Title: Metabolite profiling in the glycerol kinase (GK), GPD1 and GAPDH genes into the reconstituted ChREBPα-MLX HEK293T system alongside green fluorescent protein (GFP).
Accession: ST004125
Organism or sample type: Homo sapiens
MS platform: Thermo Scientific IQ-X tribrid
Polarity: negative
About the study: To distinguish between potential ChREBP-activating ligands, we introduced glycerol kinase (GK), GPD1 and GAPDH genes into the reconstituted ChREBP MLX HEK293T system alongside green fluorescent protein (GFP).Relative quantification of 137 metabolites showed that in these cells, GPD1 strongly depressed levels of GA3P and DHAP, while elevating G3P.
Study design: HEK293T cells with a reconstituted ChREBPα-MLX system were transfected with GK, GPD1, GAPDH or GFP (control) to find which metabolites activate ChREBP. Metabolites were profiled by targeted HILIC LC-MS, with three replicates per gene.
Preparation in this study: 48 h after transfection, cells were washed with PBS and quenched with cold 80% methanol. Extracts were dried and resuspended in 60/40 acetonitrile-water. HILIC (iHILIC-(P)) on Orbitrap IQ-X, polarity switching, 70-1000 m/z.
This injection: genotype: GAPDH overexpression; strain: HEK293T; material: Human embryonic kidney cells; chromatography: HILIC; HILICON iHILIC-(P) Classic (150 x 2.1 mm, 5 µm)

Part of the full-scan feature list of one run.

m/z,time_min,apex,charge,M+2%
250.972,9.12,2.3e4,2,-
158.009,9.12,2.0e4,-,-
209.030,9.14,8.1e4,1,-
96.960,9.14,4.6e4,-,-
150.971,9.14,2.9e4,-,-
401.015,9.14,1.4e4,-,-
118.999,9.17,1.9e5,1,-
316.026,9.17,6.5e4,-,-
123.902,9.17,1.8e4,-,-
98.025,9.19,1.5e5,-,-
154.965,9.19,6.1e4,-,-
114.902,9.19,4.4e4,-,-
75.009,9.19,4.1e4,-,-
140.996,9.19,2.1e4,-,-
386.016,9.19,1.6e4,-,-
112.986,9.22,1.4e5,-,-
191.020,9.22,1.4e5,1,-
116.960,9.22,1.3e5,-,-
116.072,9.22,1.2e5,-,-
98.967,9.22,1.2e5,-,-
121.041,9.22,1.1e5,-,-
112.040,9.22,8.5e4,-,-
102.020,9.22,8.5e4,1,-
80.965,9.22,7.2e4,-,-
289.115,9.22,4.6e4,-,-
172.958,9.22,2.6e4,-,-
96.977,9.22,2.1e4,-,-
330.059,9.22,2.0e4,-,-
254.913,9.22,1.5e4,-,-
362.050,9.25,2.0e5,1,-
76.970,9.25,1.5e5,-,-
194.906,9.25,1.0e5,-,-
100.986,9.25,2.8e4,-,-
170.997,9.25,2.5e4,-,-
272.883,9.25,2.3e4,-,-
72.970,9.25,2.0e4,-,-
103.040,9.25,1.5e4,-,-
234.913,9.25,1.2e4,-,-
102.056,9.27,6.1e4,-,-
536.068,9.27,5.2e4,1,-
116.928,9.27,3.7e4,-,-
424.076,9.27,2.1e4,-,-
479.091,9.27,1.9e4,-,-
96.973,9.27,1.8e4,-,-
104.035,9.27,1.7e4,-,-
195.906,9.27,1.7e4,-,-
347.109,9.27,1.3e4,-,-
309.076,9.27,1.3e4,-,-
346.125,9.27,1.3e4,-,-
196.895,9.30,5.6e4,-,-
134.895,9.30,3.3e4,-,-
332.110,9.30,1.4e4,-,-
357.070,9.30,1.4e4,-,-
371.925,9.33,9.2e4,1,-
545.006,9.33,7.2e4,-,-
369.976,9.33,2.6e4,-,-
676.001,9.33,2.3e4,-,-
309.956,9.33,1.9e4,-,-
441.997,9.33,1.7e4,-,-
440.950,9.33,1.7e4,-,-
532.029,9.35,8.0e4,1,-
219.562,9.35,5.6e4,2,-
440.132,9.35,5.6e4,1,-
519.052,9.35,4.5e4,-,-
250.973,9.35,3.5e4,-,-
356.999,9.35,3.0e4,-,-
425.080,9.35,2.7e4,-,-
663.024,9.35,2.6e4,-,-
358.947,9.35,2.5e4,-,-
194.022,9.35,2.3e4,-,-
323.028,9.35,1.9e4,-,-
480.972,9.35,1.8e4,-,-
131.046,9.38,9.9e4,-,-
349.054,9.38,4.3e4,-,-
199.001,9.38,2.3e4,-,-
152.002,9.38,1.9e4,-,-
325.071,9.40,1.2e5,1,-
766.017,9.40,2.0e4,-,-
787.988,9.40,1.8e4,-,-
465.476,9.40,1.8e4,-,-
317.099,9.43,1.5e5,1,-
209.030,9.43,1.1e5,-,-
308.978,9.43,8.6e4,-,-
275.088,9.43,7.0e4,-,-
333.094,9.43,2.9e4,-,-
609.087,9.43,2.3e4,-,-
138.971,9.45,8.8e4,-,-
211.001,9.45,4.1e4,-,-
617.989,9.45,2.9e4,-,-
311.469,9.45,1.2e4,-,-
392.903,9.48,2.2e5,1,11
587.978,9.48,2.0e5,1,16
545.968,9.48,1.6e5,1,31
130.087,9.48,1.5e5,1,-
770.470,9.48,1.4e5,2,-
543.939,9.48,1.4e5,1,8
252.490,9.48,1.2e5,2,-
535.948,9.48,1.1e5,2,-
281.464,9.48,1.1e5,2,-
271.464,9.48,1.1e5,-,-
90.971,9.48,1.1e5,-,-
524.961,9.48,8.9e4,-,-
625.934,9.48,8.6e4,1,20
264.976,9.48,8.1e4,2,-
74.994,9.48,7.1e4,-,-
792.440,9.48,6.9e4,2,-
293.486,9.48,6.6e4,2,-
282.462,9.48,5.5e4,2,-
308.491,9.48,5.3e4,2,-
563.934,9.48,5.1e4,1,40
255.233,9.48,4.1e4,1,-
126.496,9.48,3.9e4,-,-
127.051,9.48,3.7e4,-,-
567.937,9.48,3.6e4,1,33
789.445,9.48,3.5e4,2,-
565.913,9.48,3.5e4,1,33
129.056,9.48,3.1e4,-,-
561.945,9.48,2.9e4,-,-
126.499,9.48,2.9e4,-,-
546.934,9.48,2.8e4,2,-
538.943,9.48,2.8e4,-,-
115.059,9.48,2.8e4,-,-
800.431,9.48,2.6e4,2,-
312.464,9.48,2.6e4,-,-
278.871,9.48,2.6e4,-,-
576.946,9.48,2.5e4,2,-
158.926,9.48,2.5e4,-,-
91.029,9.48,2.5e4,-,-
292.967,9.48,2.5e4,-,-
565.959,9.48,2.5e4,-,-
276.981,9.48,2.4e4,-,-
525.463,9.48,2.4e4,-,-
549.939,9.48,2.4e4,-,-
260.862,9.48,1.9e4,-,-
99.989,9.48,1.8e4,-,-
586.941,9.48,1.6e4,-,-
131.989,9.48,1.6e4,-,-
574.959,9.48,1.6e4,-,-
117.004,9.48,1.5e4,-,-
583.915,9.48,1.4e4,-,-
76.991,9.48,1.4e4,-,-
476.990,9.48,1.3e4,-,-
131.992,9.48,1.3e4,-,-
393.072,9.50,1.1e5,1,-
142.051,9.50,7.5e4,-,-
157.062,9.50,6.8e4,-,-
80.965,9.50,6.3e4,-,-
346.056,9.50,4.9e4,1,-
126.031,9.50,4.6e4,-,-
85.004,9.50,4.2e4,-,-
164.071,9.50,3.7e4,-,-
84.009,9.50,3.3e4,-,-
88.004,9.50,2.9e4,-,-
96.977,9.50,2.2e4,-,-
95.025,9.50,2.1e4,-,-
190.036,9.50,1.8e4,-,-
73.029,9.50,1.8e4,-,-
94.030,9.50,1.7e4,-,-
180.066,9.50,1.5e4,-,-
91.022,9.50,1.4e4,-,-
146.046,9.53,1.1e5,-,-
96.009,9.53,6.3e4,-,-
415.520,9.53,2.0e4,-,-
116.900,9.53,1.6e4,-,-
75.771,9.53,1.6e4,-,-
155.046,9.53,1.3e4,-,-
75.772,9.53,1.3e4,-,-
88.988,9.55,2.0e5,-,-
151.038,9.55,9.1e4,2,-
607.173,9.55,5.6e4,-,-
288.959,9.55,4.6e4,-,-
302.010,9.55,2.1e4,-,-
262.963,9.55,1.7e4,-,-
303.099,9.55,1.6e4,-,-
832.049,9.55,1.6e4,-,-
713.951,9.55,1.4e4,-,-
321.076,9.55,1.3e4,-,-
226.942,9.58,5.6e4,-,-
569.238,9.58,5.6e4,1,-
125.024,9.58,4.5e4,-,-
289.995,9.58,3.9e4,-,-
210.972,9.58,2.9e4,-,-
105.019,9.58,2.2e4,-,-
166.975,9.58,2.0e4,-,-
341.039,9.58,1.7e4,-,-
218.013,9.58,1.5e4,-,-
236.023,9.61,1.6e5,-,-
284.911,9.61,3.3e4,-,-
338.066,9.61,2.7e4,-,-
244.997,9.61,2.1e4,-,-
187.025,9.61,2.1e4,-,-
194.906,9.61,1.7e4,-,-
96.977,9.61,1.6e4,-,-
99.045,9.61,1.3e4,-,-
742.067,9.63,1.2e5,1,6
309.506,9.63,3.1e4,-,-
620.020,9.63,1.9e4,-,-
356.990,9.63,1.7e4,-,-
306.899,9.63,1.5e4,-,-
403.556,9.63,1.4e4,-,-
266.958,9.63,1.4e4,-,-
103.999,9.63,1.3e4,-,-
79.957,9.66,2.2e5,-,-
174.937,9.66,8.6e4,-,-
97.959,9.66,6.4e4,-,-
603.955,9.66,2.5e4,-,-
134.895,9.66,2.4e4,-,-
723.895,9.66,1.3e4,-,-
96.962,9.68,9.8e4,1,-
96.964,9.68,8.4e4,1,-
195.927,9.68,7.1e4,-,-
387.035,9.68,6.7e4,1,-
232.883,9.68,6.5e4,-,-
134.916,9.68,5.2e4,-,-
176.917,9.68,4.9e4,-,-
216.909,9.68,4.5e4,-,-
643.116,9.68,4.1e4,1,-
271.057,9.68,3.9e4,-,-
289.068,9.68,3.5e4,-,-
118.942,9.68,3.2e4,-,-
96.956,9.68,2.8e4,-,-
96.965,9.68,2.4e4,-,-
321.055,9.68,2.2e4,-,-
402.011,9.71,1.9e5,1,-
499.978,9.71,3.7e4,-,-
293.534,9.71,3.4e4,2,-
194.917,9.71,3.0e4,-,-
686.042,9.71,2.5e4,-,-
196.885,9.74,1.8e4,-,-
243.018,9.74,1.4e4,-,-
252.915,9.76,3.2e4,-,-
116.929,9.76,2.2e4,-,-
254.991,9.76,1.2e4,-,-
275.088,9.79,1.8e5,1,-
76.970,9.79,1.3e5,-,-
96.977,9.79,1.9e4,-,-
243.062,9.81,3.9e4,1,-
89.021,9.81,1.9e4,-,-
173.000,9.84,3.9e4,-,-
173.016,9.84,3.7e4,-,-
173.020,9.84,1.7e4,-,-
129.025,9.87,2.8e4,-,-
132.030,9.87,2.0e4,-,-
130.033,9.87,1.5e4,-,-
85.031,9.87,1.4e4,-,-
123.025,9.87,1.4e4,-,-
166.975,9.89,8.9e4,-,-
649.100,9.89,7.3e4,1,18
306.067,9.89,6.3e4,2,-
633.125,9.89,3.5e4,1,-
353.004,9.89,2.2e4,-,-
245.007,9.89,1.7e4,-,-
272.089,9.89,1.5e4,-,-
191.027,9.97,1.1e5,-,-
744.083,9.97,1.0e5,1,8
191.035,9.97,2.6e4,-,-
74.994,9.97,1.6e4,-,-
371.538,10.00,1.1e5,2,-
231.000,10.00,7.9e4,1,18
217.016,10.00,7.8e4,1,-
405.016,10.00,6.1e4,1,-
293.997,10.00,5.7e4,-,-
168.999,10.00,4.4e4,-,-
228.975,10.00,4.2e4,1,9
114.996,10.00,3.9e4,-,-
95.006,10.00,3.2e4,-,-
126.989,10.00,2.9e4,-,-
154.999,10.00,2.6e4,-,-
216.020,10.00,2.2e4,-,-
96.977,10.00,2.2e4,-,-
273.010,10.00,2.0e4,-,-
421.002,10.00,1.8e4,-,-
391.033,10.00,1.7e4,-,-
597.043,10.00,1.6e4,-,-
191.720,10.00,1.3e4,-,-
465.982,10.02,3.9e4,-,-
191.045,10.02,1.4e4,-,-
275.017,10.05,1.4e5,1,-
137.005,10.05,1.3e4,-,-
273.002,10.07,2.5e4,-,-
773.197,10.07,1.4e4,-,-
535.084,10.10,1.2e5,2,-
356.387,10.10,1.7e4,3,-
89.020,10.13,1.5e4,-,-
493.946,10.15,1.6e5,2,-
74.025,10.15,9.7e4,-,-
290.968,10.15,5.1e4,-,-
547.936,10.15,3.3e4,1,18
505.432,10.15,2.6e4,1,-
542.886,10.15,2.2e4,1,23
512.923,10.15,1.8e4,2,-
746.916,10.15,1.8e4,2,-
402.995,10.18,1.8e5,1,-
111.020,10.18,1.1e5,1,-
273.465,10.18,8.8e4,2,-
252.961,10.18,7.2e4,-,-
520.916,10.18,5.9e4,1,-
301.531,10.18,4.3e4,-,-
392.903,10.18,4.0e4,1,11
564.951,10.18,3.3e4,1,23
90.971,10.18,3.0e4,-,-
240.977,10.18,2.2e4,-,-
554.500,10.18,2.2e4,2,-
473.473,10.18,2.0e4,-,-
602.907,10.18,1.7e4,1,-
542.929,10.18,1.3e4,-,-
269.950,10.18,1.3e4,-,-
281.972,10.18,1.2e4,-,-
175.025,10.23,4.0e4,-,-
262.057,10.23,1.3e4,-,-
112.986,10.26,1.2e5,-,-
205.035,10.26,7.7e4,1,-
372.970,10.26,3.7e4,-,-
116.900,10.26,1.3e4,-,-
423.125,10.28,1.7e4,-,-
116.960,10.31,1.4e5,-,-
172.958,10.31,2.9e4,-,-
773.196,10.31,1.5e4,1,-
76.970,10.33,1.5e5,-,-
116.928,10.33,3.9e4,-,-
134.895,10.33,3.6e4,-,-
303.458,10.33,2.4e4,2,-
194.906,10.33,2.2e4,-,-
409.109,10.33,1.7e4,-,-
585.954,10.33,1.6e4,-,-
607.923,10.33,1.4e4,1,-
96.977,10.36,2.1e4,-,-
89.021,10.36,2.0e4,-,-
161.009,10.39,9.3e4,-,-
129.019,10.39,7.6e4,-,-
73.029,10.39,4.3e4,-,-
131.035,10.39,2.8e4,-,-
99.009,10.39,2.6e4,-,-
338.005,10.39,1.4e4,-,-
304.078,10.44,5.5e4,1,-
360.971,10.44,3.0e4,-,-
286.068,10.44,2.4e4,-,-
678.984,10.47,1.3e5,1,6
129.019,10.47,8.4e4,-,-
154.999,10.47,6.8e4,1,-
376.944,10.47,6.2e4,1,6
169.492,10.47,3.5e4,2,-
716.940,10.47,3.3e4,1,12
259.022,10.47,3.2e4,-,-
700.964,10.47,1.7e4,-,-
84.747,10.47,1.5e4,-,-
503.946,10.49,1.3e5,1,15
272.973,10.49,6.4e4,2,-
191.011,10.49,4.3e4,1,-
402.011,10.49,4.2e4,-,-
252.469,10.49,3.4e4,-,-
421.467,10.49,3.3e4,2,-
821.972,10.49,2.9e4,1,-
338.964,10.49,2.1e4,-,-
843.943,10.49,2.0e4,1,-
398.955,10.49,1.9e4,-,-
281.480,10.49,1.8e4,-,-
521.957,10.49,1.6e4,-,-
546.952,10.49,1.6e4,1,-
264.975,10.49,1.3e4,-,-
519.932,10.55,2.0e4,-,-
264.952,10.55,1.7e4,-,-
126.056,10.57,1.9e5,1,-
82.066,10.57,7.1e4,-,-
100.040,10.57,4.7e4,-,-
170.046,10.57,4.5e4,-,-
230.013,10.57,4.4e4,-,-
160.044,10.57,3.4e4,-,-
126.031,10.60,4.0e4,-,-
422.087,10.62,1.7e5,1,-
210.540,10.62,2.3e4,-,-
368.999,10.65,1.9e5,1,4
183.996,10.65,4.6e4,-,-
147.030,10.68,9.9e4,1,-
80.965,10.68,6.6e4,-,-
134.895,10.68,6.6e4,-,-
143.035,10.68,3.0e4,1,-
96.977,10.68,2.3e4,-,-
136.892,10.68,2.2e4,-,-
406.955,10.68,1.5e4,-,-
129.019,10.70,1.3e5,-,-
112.986,10.76,1.3e5,-,-
113.024,10.76,4.2e4,-,-
402.995,10.76,2.7e4,-,-
289.010,10.76,2.0e4,-,-
293.997,10.76,1.4e4,-,-
654.938,10.76,1.4e4,-,-
237.007,10.78,1.1e5,1,-
133.014,10.78,9.1e4,1,-
115.004,10.78,4.2e4,-,-
616.982,10.78,4.1e4,1,-
601.008,10.78,1.7e4,-,-
372.971,10.78,1.4e4,-,-
638.964,10.78,1.3e4,-,-
120.996,10.78,1.3e4,-,-
191.011,10.81,1.7e4,-,-
131.994,10.84,2.6e4,-,-
176.843,10.84,1.6e4,-,-
208.934,10.84,1.2e4,-,-
112.986,10.86,1.3e5,-,-
